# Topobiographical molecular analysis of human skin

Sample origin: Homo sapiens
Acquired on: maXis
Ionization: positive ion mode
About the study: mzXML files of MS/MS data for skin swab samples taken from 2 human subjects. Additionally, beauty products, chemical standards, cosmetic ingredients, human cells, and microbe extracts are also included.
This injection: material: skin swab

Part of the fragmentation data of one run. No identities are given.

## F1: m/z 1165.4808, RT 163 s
       m/z   Relative
   795.779         82
   787.377         76
   773.956         76
   626.266         76
   605.219         96
   584.244         99
   421.185        109
   301.103         69
   279.069         73
   268.123        105
   267.121        999
   251.115         89
   250.114        435
   249.111        838
   237.113        102
   189.091         92
   179.050         79
   167.068         76

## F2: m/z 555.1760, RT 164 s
       m/z   Relative
   548.071        126
   462.545        100
   452.226        104
   427.691         82
   399.103         85
   381.143         82
   353.200         78
   343.180         82
   343.102        111
   337.107         85
   325.207        104
   325.089        134
   313.161         97
   290.174         85
   199.056        215
   181.047        999
   149.059         78
   140.047         78

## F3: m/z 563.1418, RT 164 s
       m/z   Relative
   563.134        952
   561.329        519
   560.318        659
   544.296        773
   543.306        999
   445.465        254
   439.268        226
   393.213        217
   381.733        292
   367.149        217
   337.102        349
   305.164        226
   293.142        245
   279.119        339
   232.130        226
   147.041        217
   135.044        245
   123.042        254

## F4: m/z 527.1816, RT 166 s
       m/z   Relative
   525.288        999
   525.224         76
   506.194         82
   494.299         73
   486.458         69
   352.207         76
   343.103         73
   340.116         73
   319.089         69
   281.134         99
   267.154         86
   248.136         79
   227.105         69
   209.073         69
   185.078        178
   183.047        102
   182.055         69
   181.048        386

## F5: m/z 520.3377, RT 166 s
       m/z   Relative
   520.330        591
   505.310         62
   504.307        421
   503.434         48
   503.304        999
   485.288         50
   397.227         56
   393.211         56
   337.086         48
   309.187         64
   283.148         66
   279.166         48
   275.157         48
   267.156         52
   177.113        193
   173.107         46
   133.085        311
   131.070         70

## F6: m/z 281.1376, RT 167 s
       m/z   Relative
   279.116        416
   258.084        366
   251.126        816
   245.083        416
   225.107        366
   209.153        366
   208.099        399
   207.103        416
   204.075        366
   203.127        366
   173.091        383
   165.089        999
   162.125        366
   153.064        366
   139.039        466
   137.094        383
   125.059        383
   113.055        383

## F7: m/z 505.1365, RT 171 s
       m/z   Relative
   505.130        999
   503.299         40
   502.154         43
   489.172         35
   471.871         37
   432.098         34
   424.089         35
   289.034         34
   211.981         40
   205.088         42
   186.987         34
   183.071         37
   182.047         35
   181.046         85
   137.092         39
   131.050         32
   121.063         42
    94.036         32

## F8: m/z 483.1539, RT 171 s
       m/z   Relative
   429.119         85
   343.102        246
   325.086        135
   283.077        137
   249.072        102
   241.071        114
   231.063        162
   209.079         75
   207.065         90
   199.058        106
   182.053        164
   181.048        999
   166.050         69
   153.055        129
   151.037        152
   140.044        106
   138.031         71
   137.060         69

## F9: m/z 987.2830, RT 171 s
       m/z   Relative
   968.221         67
   889.978         98
   547.723         76
   533.172         70
   524.668         86
   506.139        342
   505.129        999
   443.098         67
   275.035         82
   242.048         63
   233.086         89
   227.159         73
   183.082         63
   182.053         63
   181.050        235
   176.039         79
   167.068         63
   137.062         63

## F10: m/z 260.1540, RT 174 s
       m/z   Relative
   258.241        255
   258.122        125
   233.064        187
   227.162        999
   217.088        125
   209.151        701
   191.138        207
   189.113        125
   188.058        135
   187.079        120
   163.147        135
   160.061        380
   151.107        159
   138.093        125
   130.055        110
   128.114        125
   127.109        303
   115.060        110

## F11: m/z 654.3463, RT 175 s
       m/z   Relative
   652.385        617
   651.583        734
   651.373        999
   639.345        617
   576.082        764
   497.762        646
   458.313        617
   425.695        617
   407.183        646
   338.120        617
   301.123        617
   267.156        676
   209.096        617
   201.076        588
   199.087        617
   181.044        911
   133.065        764
   113.074        588

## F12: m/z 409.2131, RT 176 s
       m/z   Relative
   364.211        100
   363.202         92
   293.129         88
   291.059        100
   280.173        134
   265.093        406
   249.113         88
   248.088        199
   247.085        999
   235.060         84
   234.122         84
   151.041        107
   147.034        100
   142.093         88
   132.037         92
   131.042        134
   129.021        103
   113.027        149

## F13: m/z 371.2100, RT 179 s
       m/z   Relative
   369.219        334
   356.196         86
   313.158         83
   294.072         86
   213.109        126
   209.151        999
   209.096         86
   191.143        219
   175.140         97
   166.126         86
   138.096        133
   137.095        155
   135.114        101
   133.063         83
   123.076         86
   121.102        111
   119.083        122
   105.069         86

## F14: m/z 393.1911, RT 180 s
       m/z   Relative
   393.187        999
   384.722         64
   327.127        159
   309.104         64
   279.169         64
   258.160         70
   213.108         78
   209.084         84
   171.049         64
   170.906         75
   169.048         61
   149.024         61
   144.999         67
   137.057         67
   132.115         75
   125.094         72
   121.039         84
   113.028         64

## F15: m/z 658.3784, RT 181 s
       m/z   Relative
   658.369        999
   656.862        180
   655.416        205
   617.367        180
   582.264        246
   581.291        180
   477.246        188
   418.169        180
   369.221        188
   347.085        188
   261.098        180
   250.148        172
   219.073        188
   195.099        180
   185.046        188
   168.988        172
   132.115        188
    93.069        180

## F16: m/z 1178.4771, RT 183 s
       m/z   Relative
   890.799         65
   604.202        236
   603.205        999
   600.256         64
   599.252         97
   598.246        207
   441.147         60
   440.144         74
   420.171         63
   419.169        141
   401.158         92
   331.111         65
   265.105        204
   235.094         57
   217.085         97
   206.088         80
   205.085        227
   167.070         62

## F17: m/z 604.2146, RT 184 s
       m/z   Relative
   604.207        230
   433.174         64
   419.159         50
   416.165        220
   415.163        999
   265.106         96
   263.079        157
   261.114         47
   246.072         65
   245.069        389
   228.060         83
   227.059        371
   209.049        180
   205.085         40
   191.040         44
   181.048         51
   173.053         43

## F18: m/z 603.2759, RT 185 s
       m/z   Relative
   433.166         70
   417.156         54
   416.166        239
   415.163        999
   264.081         46
   263.080        179
   246.074         59
   245.069        432
   228.060         49
   227.058        481
   209.047        197

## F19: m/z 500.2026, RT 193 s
       m/z   Relative
   500.197        999
   497.187        479
   481.254        293
   461.255        306
   426.704        306
   375.100        400
   371.229        306
   347.192        293
   344.208        293
   304.046        280
   303.176        320
   296.186        586
   257.045        360
   229.048        280
   194.092        320
   173.062        360
   134.094        306
   127.113        306

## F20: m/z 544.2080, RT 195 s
       m/z   Relative
   344.100         65
   343.100        347
   337.104        135
   325.092         86
   275.090         60
   239.144         52
   233.075         46
   209.083         44
   199.058        155
   185.079        239
   183.052         58
   182.051        162
   181.049        999
   155.068         54
   154.058         51
   153.054        252
   138.031         60
   125.058         72

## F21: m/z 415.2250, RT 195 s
       m/z   Relative
   387.141        102
   377.743         84
   243.148         73
   234.082         81
   233.077        999
   209.117         65
   199.130         73
   177.112        139
   167.072         84
   164.103         60
   155.102         68
   155.057         63
   146.088         63
   144.075        110
   133.083        139
   124.078         71
   118.065         65
   115.073         65

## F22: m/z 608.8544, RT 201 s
       m/z   Relative
   606.868        872
   606.368        645
   600.836        363
   600.331        999
   598.854        418
   598.386        400
   598.354        709
   597.857        690
   589.506        263
   437.232        291
   332.234        236
   327.198        227
   305.157        372
   261.133        245
   155.072        236
   151.038        391
   133.086        599
   105.073        227

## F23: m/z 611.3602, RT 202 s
       m/z   Relative
   611.353        999
   609.363        242
   608.939         72
   608.842        143
   608.314         75
   600.335         81
   572.128         72
   558.824         78
   525.570         78
   506.270         72
   446.267         78
   367.205         72
   331.173         89
   232.085         89
   175.114         69
   159.117         69
   139.048         69
   133.087         95

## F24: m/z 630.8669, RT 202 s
       m/z   Relative
   628.882        540
   628.378        999
   623.356        511
   622.850        349
   622.349        447
   620.365        343
   619.867        442
   611.359        186
   608.311        163
   570.302        221
   544.823        290
   481.253        290
   393.201        174
   349.182        244
   271.085        163
   261.127        174
   257.133        197
   133.085        418

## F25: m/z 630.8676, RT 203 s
       m/z   Relative
   630.858        999
   628.888        298
   628.382        701
   622.847        356
   622.351        207
   620.865        136
   620.377        107
   619.874        226
   482.262         97
   403.137        120
   393.208        116
   349.178        123
   313.093        110
   305.158        120
   287.143        126
   261.134        129
   134.085         97
   133.084        107

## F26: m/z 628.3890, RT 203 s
       m/z   Relative
   628.380        999
   623.337        151
   622.850        306
   622.345        320
   620.876        250
   620.369        325
   619.871        500
   547.298        174
   525.285        137
   507.272        160
   481.262        217
   437.237        170
   393.209        146
   365.139        170
   349.184        137
   307.101        146
   133.085        174
   113.057        189

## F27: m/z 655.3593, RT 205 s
       m/z   Relative
   655.351        999
   653.375        376
   652.872        290
   651.923        106
   650.295         83
   645.362        100
   644.860         75
   644.346        118
   559.285         83
   525.283         98
   482.236         75
   481.261         72
   437.233        100
   221.129         75
   217.101         72
   147.082         69
   137.061         72
   133.083        109

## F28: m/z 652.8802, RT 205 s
       m/z   Relative
   652.873        999
   650.904        416
   650.397        598
   644.911        148
   644.854        172
   644.360        315
   641.878        253
   525.289        205
   521.567        148
   453.224        158
   393.208        129
   365.144        191
   337.201        143
   337.100        182
   335.188        163
   323.176        177
   221.139        143
   197.114        143

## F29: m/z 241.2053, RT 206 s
       m/z   Relative
   241.203        999
   239.124         31
   220.089         17
   219.082         17
   213.154         17
   213.062         18
   212.088         18
   209.146         29
   202.078         18
   201.091         21
   194.084         19
   187.071         17
   181.099         18
   177.066         17
   163.073         16
   141.088         19
   139.071         17
   123.115         73

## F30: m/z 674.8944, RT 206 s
       m/z   Relative
   674.884        999
   672.910        318
   672.407        863
   667.377        113
   667.348        100
   666.371        163
   663.906        102
   569.304        105
   393.201        125
   383.207        122
   343.101         97
   283.174         97
   267.159        105
   181.051        149
   163.074        111
   155.065        130
   144.074        119
   133.086        158

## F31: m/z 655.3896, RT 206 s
       m/z   Relative
   653.372        775
   652.869        999
   633.874        447
   633.371        460
   525.297        368
   514.287        342
   482.175        421
   313.158        578
   287.869        342
   283.180        408
   201.129        342
   187.096        355
   177.111        329
   152.047        329
   151.109        316
   151.043        316
   133.085        828
   124.078        355

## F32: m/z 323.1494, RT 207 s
       m/z   Relative
   323.145        999
   306.230         78
   305.173         68
   285.277        180
   267.266         72
   265.246         75
   247.254         62
   231.053         62
   229.087         65
   226.064         84
   225.171         72
   223.170         68
   190.074         75
   153.051         62
   135.084         84
   125.001         62
   120.997         72
    97.103         93

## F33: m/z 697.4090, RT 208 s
       m/z   Relative
   697.400        999
   695.426        535
   694.925        868
   694.416        854
   689.395        145
   688.889        239
   688.392        234
   685.908        234
   677.388        211
   569.309        136
   526.283        164
   481.261        211
   381.184        127
   360.271        122
   261.132        197
   217.105        216
   133.086        356
   131.088        281

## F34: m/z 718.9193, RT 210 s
       m/z   Relative
   718.913        999
   717.259         77
   716.935        342
   716.434        471
   710.900         88
   710.398        168
   709.428        100
   708.429        114
   707.917        114
   343.094         86
   337.103         83
   261.126         77
   221.141        103
   187.080         74
   181.049         97
   155.068        103
   147.126         80
   133.084        120

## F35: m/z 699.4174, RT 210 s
       m/z   Relative
   697.913        321
   697.245        999
   696.904        374
   696.226        252
   681.615        226
   598.373        208
   479.123        226
   461.088        234
   373.168        243
   330.204        208
   315.202        200
   266.145        200
   265.142        261
   236.152        200
   213.105        217
   180.076        200
   177.107        200
   175.097        200

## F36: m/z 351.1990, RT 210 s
       m/z   Relative
   349.196        820
   349.159        571
   289.078        535
   229.036        482
   225.108        999
   201.030        446
   188.060        393
   171.067        643
   170.057        750
   155.107        482
   155.034        446
   154.125        678
   151.075        500
   149.056        428
   143.059        446
   139.037        750
   138.032        410
    93.034        464

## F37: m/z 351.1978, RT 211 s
       m/z   Relative
   349.192        999
   315.194        315
   309.083        328
   254.211        328
   225.110        903
   221.082        383
   197.076        438
   182.139        465
   181.134        684
   171.063        739
   170.056        972
   154.124        356
   150.102        301
   141.109        315
   139.041        589
   131.079        315
   127.039        451
   125.097        356

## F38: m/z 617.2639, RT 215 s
       m/z   Relative
   617.256        999
   615.250         55
   614.744         73
   556.885         52
   534.523         50
   470.520         69
   462.468         59
   399.150         52
   327.134         46
   285.173         63
   284.182         46
   275.840         46
   225.804         50
   201.005         46
   152.025         48
   134.103         54
   115.036         46
   107.048         65

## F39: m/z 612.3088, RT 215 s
       m/z   Relative
   612.302        277
   463.235        210
   361.177        213
   350.178        142
   349.179        242
   308.173        277
   307.169        540
   301.181        291
   295.101        228
   284.172        249
   283.167        999
   259.077        146
   189.127        206
   158.996        153
   150.074        178
   133.047        203
   115.038        217
   107.048        754

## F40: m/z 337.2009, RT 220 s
       m/z   Relative
   337.198        999
   335.256        149
   335.181        341
   335.118        242
   326.174        149
   321.163        137
   319.183        192
   319.057        124
   303.148        130
   291.171        143
   260.074        137
   259.113        130
   231.068        161
   197.117        124
   193.118        137
   175.072        161
   149.054        161
   101.025        130

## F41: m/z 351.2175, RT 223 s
       m/z   Relative
   351.214        999
   349.199         88
   336.338         44
   313.105         51
   237.066         38
   213.111         46
   200.051         46
   182.096         38
   179.991         46
   177.127         38
   177.108         38
   175.066         40
   148.087         38
   143.104         51
   125.091         42
   123.041         74
   119.084         53
   116.056         51

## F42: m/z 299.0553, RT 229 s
       m/z   Relative
   299.052        999
   297.145        104
   297.055        810
   280.139         54
   279.135         59
   275.264         69
   257.245        160
   257.004         91
   255.008        143
   237.089         58
   202.981         95
   200.985        142
   178.032         49
   176.037         80
   172.990         49
   160.970        102
   158.974        110
   109.075         80

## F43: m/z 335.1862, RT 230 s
       m/z   Relative
   335.182        999
   333.200         33
   302.156         40
   271.096         33
   219.998         40
   216.078         33
   204.112         40
   192.081         35
   181.086         33
   167.062         33
   165.090         35
   155.107         37
   151.102         32
   150.065         35
   141.054         37
   130.068         37
   129.093         47
   105.033         38

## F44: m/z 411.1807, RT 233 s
       m/z   Relative
   409.206        142
   388.173         78
   373.227         95
   359.222        112
   316.173         81
   313.119         78
   295.194         78
   281.105         78
   281.079         78
   261.088         85
   251.165         88
   245.139         81
   224.080         91
   223.093         91
   217.083        999
   144.098         91
   125.095        119
   107.049         75

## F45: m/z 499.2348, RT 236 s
       m/z   Relative
   497.266        168
   465.316         75
   428.143        114
   408.154         75
   407.219         89
   406.144         75
   341.096         78
   333.192         82
   289.115         78
   267.155         93
   263.113        111
   262.113        171
   261.109        999
   259.097         75
   214.099         78
   194.117         86
   135.074         86
    97.066         93

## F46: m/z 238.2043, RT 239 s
       m/z   Relative
   238.202        999
   205.193         16
   199.065         17
   186.126         16
   176.118         16
   173.133         20
   164.079         13
   163.074        101
   154.983         16
   125.069         16
   123.112         17
   111.056         15
   105.034         39
    95.086         16

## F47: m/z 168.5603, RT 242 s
       m/z   Relative
   153.087        320
   149.097        220
   146.025        160
   141.057        146
   135.077        220
   125.096        400
   121.065        280
   113.060        146
   111.079        153
   111.041        433
   109.102        146
   107.084        553
   105.033        693
   101.022        606
    99.044        999
    97.031        146
    95.047        153
    93.067        153

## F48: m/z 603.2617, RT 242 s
       m/z   Relative
   571.367         98
   569.359        102
   452.196        115
   426.253        111
   387.218        102
   387.146        124
   384.972        120
   366.135        205
   365.133        999
   363.152        102
   346.126         98
   261.108        252
   223.096        102
   215.072        115
   203.060         98
   143.107        124
   111.079        111
   105.065        115

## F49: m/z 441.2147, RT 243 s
       m/z   Relative
   441.209        999
   439.190        103
   438.223         68
   386.225         60
   317.249         54
   304.119         71
   289.109         60
   281.132         62
   246.103         76
   233.076         60
   215.177         65
   215.136         76
   215.075         60
   211.096         76
   180.132         68
   175.127         54
   121.100         57
   111.079         68

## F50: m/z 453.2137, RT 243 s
       m/z   Relative
   453.208        999
   451.264        776
   451.192        410
   446.717        205
   435.207        285
   433.208        223
   415.248        196
   335.176        294
   309.045        223
   307.181        205
   215.121        178
   213.111        232
   152.079        241
   135.088        223
   125.097        178
   121.040        250
   118.067        178
   113.058        187

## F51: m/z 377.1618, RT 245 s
       m/z   Relative
   375.210         80
   314.101         75
   296.082        139
   295.081         70
   288.163         92
   277.076         65
   259.103         70
   258.100        999
   253.135         67
   215.021        117
   197.075         65
   197.013        109
   178.998        127
   163.072         62
   160.992         99
   154.076         67
   112.087         65
   105.033        112

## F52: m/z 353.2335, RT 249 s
       m/z   Relative
   351.213        999
   351.168        310
   335.211        459
   335.180        297
   327.152        297
   317.132        283
   307.189        270
   297.128        283
   279.239        270
   278.207        270
   246.064        324
   236.094        324
   236.009        310
   209.113        432
   139.118        378
   125.099        283
   125.059        270
    95.086        270

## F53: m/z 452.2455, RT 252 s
       m/z   Relative
   449.229         88
   435.302         84
   298.675         84
   289.044         92
   279.169         84
   262.112        253
   261.107        999
   259.086         88
   245.136         88
   239.128         92
   222.156         80
   219.076         88
   177.090         88
   125.099         80
   123.043        115
   119.087        100
   114.104         92
   103.055         88

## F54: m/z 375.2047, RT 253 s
       m/z   Relative
   373.121        632
   357.193        114
   343.085        151
   327.734        106
   311.159         94
   271.057         94
   270.049        102
   230.135         94
   229.143        999
   225.117        114
   211.131        273
   185.117        143
   157.094         98
   155.109        126
   155.078         94
   153.022        106
   147.066        163
   129.054        306

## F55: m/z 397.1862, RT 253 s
       m/z   Relative
   397.180        999
   361.232         55
   355.359         60
   337.009         58
   279.076         63
   253.084         66
   251.164         58
   245.115         97
   198.020         63
   185.086         63
   183.138         60
   175.039        131
   154.081         68
   147.046         52
   146.066         63
   119.050         66
   113.045         52
   105.032         68

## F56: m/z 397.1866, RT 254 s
       m/z   Relative
   397.181        999
   395.238         74
   379.185         42
   377.202         49
   349.199         42
   313.084         42
   261.098         49
   245.118         71
   231.059         44
   206.102         44
   203.088         42
   195.115         62
   179.101         45
   175.037         74
   160.985         42
   156.109         44
   145.968         44
   128.117         42

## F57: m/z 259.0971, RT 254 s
       m/z   Relative
   257.248        740
   202.185        777
   164.080        999
   163.077        888
   153.123        703
   140.112        851
   139.109        518
   133.104        851
   131.975        740
   129.091        703
   128.060        740
   121.102        925
   119.089        925
   109.064        703
   105.033        703
   103.077        666

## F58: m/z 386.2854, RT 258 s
       m/z   Relative
   386.281        999
   342.150         69
   339.119        101
   262.156         69
   230.132         72
   225.105         82
   218.106         75
   198.090         69
   182.093        232
   143.028         69
   140.114         82
   136.085         72
   125.092        138
   121.100         75
   120.059         69
   109.079         72
   108.066         66
    95.084         66

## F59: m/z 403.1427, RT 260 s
       m/z   Relative
   385.217        637
   373.097        533
   358.289        999
   357.058        390
   344.085        333
   342.043        285
   330.072        276
   328.096        266
   327.083        418
   327.054        314
   316.054        276
   315.045        438
   284.066        428
   278.134        257
   259.060        285
   231.123        400
   227.126        485
   165.054        352

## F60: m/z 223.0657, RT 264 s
       m/z   Relative
   214.984        256
   211.003        269
   209.030        461
   208.031        525
   207.140        359
   207.033        999
   199.994        295
   191.998        371
   191.001        423
   189.160        256
   187.142        256
   170.971        282
   153.000        333
   152.086        295
   151.024        269
   137.129        307
   137.060        256
   105.035        256

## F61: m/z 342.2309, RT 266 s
       m/z   Relative
   328.090        184
   324.217        189
   313.073        346
   286.079        221
   285.076        297
   283.057        194
   270.050        205
   268.184        205
   249.184        248
   242.053        302
   199.025        302
   181.012        216
   163.074        427
   153.017        999
   137.058        184
   133.064        243
   125.022        221
   105.033        416

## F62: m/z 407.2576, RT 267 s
       m/z   Relative
   405.225        340
   405.181        350
   387.242        330
   383.257        268
   371.231        577
   369.231        247
   367.180        319
   195.121        257
   189.108        371
   165.088        247
   154.010        257
   146.095        257
   141.972        237
   139.048        999
   137.060        237
   121.038        597
   120.080        237
   119.082        361

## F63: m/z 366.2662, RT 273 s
       m/z   Relative
   366.263        999
   349.257        142
   348.249        522
   333.195        110
   267.114        160
   243.101        147
   230.111        156
   227.150        115
   211.136        110
   181.123        101
   181.087        105
   170.081        179
   165.062         96
   159.124         96
   158.079        229
   156.077        101
   153.095        119
   139.062         96

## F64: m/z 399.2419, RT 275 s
       m/z   Relative
   370.100        731
   361.221        828
   357.063        658
   355.073        999
   354.069        755
   330.073        828
   324.066        975
   317.111        804
   287.056        950
   280.031        609
   270.048        731
   265.113        634
   228.044        560
   211.136        560
   210.120        585
   203.043        658
   185.056        609
   155.116        560

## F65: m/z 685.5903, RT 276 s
       m/z   Relative
   685.587        335
   674.435         86
   575.791         83
   535.636         83
   506.789         80
   501.442         93
   443.115         77
   415.254         86
   367.145         77
   365.277         80
   344.298        239
   344.216         77
   343.293        696
   334.180         83
   305.194         80
   241.235        214
   240.229        999
   177.111        316

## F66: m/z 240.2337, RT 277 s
       m/z   Relative
   240.231        999
   233.070         21
   223.164         25
   183.174         14
   164.080         24
   163.074        111
   143.102         22
   127.077         22
   122.106         24
   106.035         24
   105.032         63
   101.050         25
    99.080         27

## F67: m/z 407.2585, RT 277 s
       m/z   Relative
   407.253        999
   405.236         71
   405.155         97
   389.241         75
   387.238         50
   359.242         41
   301.110         41
   289.105         38
   251.206         64
   250.721         43
   242.076         45
   241.070         64
   208.108         41
   183.028         52
   139.051        155
   121.040        118
   107.090         43
   105.069         38

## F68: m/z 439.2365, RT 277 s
       m/z   Relative
   437.275        999
   437.244        755
   437.202        634
   436.274        902
   363.668        536
   319.274        536
   318.276        877
   300.062        609
   266.105        536
   255.087        536
   251.162        512
   172.107        512
   169.118        512
   154.140        512
   145.066        585
   139.045        634
   111.081        536
   105.067        561

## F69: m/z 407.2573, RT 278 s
       m/z   Relative
   407.254        999
   405.257        104
   377.218         37
   343.210         36
   339.196         36
   331.217         65
   283.086         39
   256.085         41
   245.145         34
   241.075         37
   227.120         39
   221.156         36
   179.088         42
   139.050        163
   125.097         33
   121.038         83
   113.096         37
    93.042         39

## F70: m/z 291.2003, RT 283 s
       m/z   Relative
   275.185         55
   274.191        198
   273.187        999
   255.173         58
   245.188        127
   151.111         64
   135.112         45
   109.099         67

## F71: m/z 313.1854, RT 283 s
       m/z   Relative
   311.219        453
   311.184        343
   293.169        359
   292.060        343
   289.024        343
   280.256        749
   279.192        999
   249.155        437
   231.213        343
   228.113        421
   199.099        421
   177.091        437
   149.058        827
   148.959        343
   143.107        484
   127.115        406
   105.032        390
    97.097        328

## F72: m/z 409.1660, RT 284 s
       m/z   Relative
   409.162        999
   407.303         69
   407.250        118
   407.205         89
   406.265         82
   367.683         82
   363.251         69
   317.206         76
   312.093         72
   310.160         69
   281.146         76
   267.114         69
   261.101         76
   237.149         72
   209.133         79
   175.006         69
   107.088         76
   105.070        115

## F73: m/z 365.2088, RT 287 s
       m/z   Relative
   365.210        737
   353.216        344
   349.157        393
   347.194        999
   345.205        360
   337.159        377
   321.160        377
   318.944        426
   305.181        377
   304.192        360
   290.202        426
   237.070        393
   197.159        377
   193.159        328
   155.082        344
   135.081        393
   121.041        409
    93.069        328

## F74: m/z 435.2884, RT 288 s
       m/z   Relative
   433.258        579
   433.217        327
   433.147        999
   417.277        235
   387.081        285
   370.067        269
   357.056        193
   345.056        235
   331.188        218
   243.058        201
   235.093        193
   165.057        277
   139.047        336
   139.001        201
   128.060        210
   121.037        302
   107.082        193
    95.086        201
